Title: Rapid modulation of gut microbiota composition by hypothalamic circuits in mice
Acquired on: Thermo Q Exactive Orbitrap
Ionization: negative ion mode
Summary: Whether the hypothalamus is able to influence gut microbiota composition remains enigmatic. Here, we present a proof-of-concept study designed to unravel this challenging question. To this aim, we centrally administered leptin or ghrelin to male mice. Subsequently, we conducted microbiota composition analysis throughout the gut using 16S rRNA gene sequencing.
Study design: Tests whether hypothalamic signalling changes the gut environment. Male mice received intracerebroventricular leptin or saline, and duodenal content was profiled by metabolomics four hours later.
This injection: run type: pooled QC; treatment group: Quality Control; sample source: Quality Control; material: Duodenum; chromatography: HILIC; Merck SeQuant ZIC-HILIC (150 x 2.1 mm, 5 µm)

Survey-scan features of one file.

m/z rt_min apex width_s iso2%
515.3192 6.51 3.5e5 23 -
750.5472 6.51 2.9e5 13 -
704.2977 6.51 1.6e5 13 -
140.9874 6.51 5.6e4 17 -
303.0833 6.51 4.9e4 59 -
778.5768 6.51 4.7e4 20 -
480.2760 6.51 4.2e4 20 -
192.0345 6.51 3.7e4 23 -
205.0358 6.51 3.4e4 33 -
483.2727 6.57 7.1e5 10 -
508.2215 6.57 3.7e5 13 -
722.5145 6.57 2.4e5 17 -
469.2570 6.57 5.7e4 13 -
193.0361 6.57 3.5e4 20 -
762.5109 6.63 3.9e5 17 -
189.0048 6.63 3.5e5 13 -
790.5416 6.63 3.4e5 10 -
764.5266 6.63 2.9e5 13 -
168.9822 6.63 1.9e5 17 -
776.5595 6.63 7.5e4 36 -
738.5091 6.68 7.1e5 13 -
885.5512 6.68 2.3e5 13 -
752.5624 6.68 6.8e4 26 -
740.5237 6.74 6.3e5 13 -
857.5225 6.74 1.6e5 26 -
714.5097 6.79 8.0e5 13 -
90.9805 6.79 1.6e5 36 -
80.9655 6.85 5.0e5 16 -
68.9957 6.85 4.1e5 29 -
91.9902 6.85 2.1e5 13 -
91.0095 6.85 1.3e5 36 -
861.5518 6.90 5.1e5 16 -
859.5342 6.90 1.2e5 13 -
833.5194 6.95 8.7e5 13 -
271.1274 6.95 1.7e5 29 -
270.7443 6.95 4.2e4 52 -
128.8251 7.00 5.2e5 16 -
498.2496 7.00 1.3e5 19 -
79.9566 7.00 9.0e4 26 -
515.6025 7.00 8.8e4 16 -
287.6112 7.06 5.2e5 10 -
514.3587 7.06 3.5e5 19 -
723.4795 7.06 3.0e5 16 -
513.9641 7.06 2.5e5 23 -
496.2711 7.06 2.1e5 19 -
514.3807 7.06 1.6e5 36 -
79.9550 7.06 9.3e4 22 -
706.3133 7.11 7.7e5 13 -
229.0066 7.11 3.7e5 32 -
230.9984 7.17 2.4e5 65 -
437.2670 7.17 1.1e5 19 -
296.9814 7.17 6.8e4 16 -
183.0557 7.17 4.2e4 20 -
132.8691 7.22 8.8e5 20 -
149.0465 7.22 8.2e5 42 -
71.0139 7.22 5.2e5 26 -
85.0300 7.22 5.2e5 39 -
160.0448 7.22 4.5e5 49 -
297.0462 7.22 4.3e5 39 -
279.2327 7.22 3.8e5 16 -
399.2754 7.22 3.3e5 13 -
147.0309 7.22 2.8e5 39 -
210.9837 7.22 2.7e5 62 -
131.0362 7.22 2.7e5 62 -
73.0296 7.22 2.6e5 59 -
130.0521 7.22 2.3e5 59 -
303.2328 7.22 2.2e5 20 -
172.0989 7.22 2.1e5 36 -
83.0255 7.22 2.0e5 59 -
178.9781 7.22 1.9e5 72 -
146.0471 7.22 1.8e5 16 -
91.9907 7.22 1.8e5 39 -
145.0518 7.22 1.7e5 62 -
220.0185 7.22 1.7e5 68 -
250.0027 7.22 1.6e5 10 -
96.0099 7.22 1.4e5 59 -
409.2361 7.22 1.4e5 52 -
218.9657 7.22 1.3e5 16 -
103.0047 7.22 1.3e5 56 -
83.0142 7.22 1.2e5 49 -
161.0103 7.22 1.1e5 16 -
177.0414 7.22 1.1e5 23 -
187.0985 7.22 1.1e5 36 -
144.0677 7.22 1.0e5 26 -
138.0321 7.22 9.8e4 33 -
433.2359 7.22 9.4e4 49 -
118.0060 7.22 8.7e4 16 -
121.0056 7.22 8.1e4 66 -
131.0725 7.22 7.6e4 55 -
82.9465 7.22 7.2e4 59 -
183.0048 7.22 7.0e4 20 -
126.0210 7.22 6.8e4 33 -
209.0132 7.22 6.6e4 16 -
159.0673 7.22 6.2e4 62 -
210.0706 7.22 5.7e4 26 -
114.9911 7.22 5.3e4 26 -
63.9926 7.22 4.4e4 33 -
162.0240 7.22 4.3e4 26 -
88.0045 7.22 3.9e4 26 -
221.0307 7.27 6.8e5 10 -
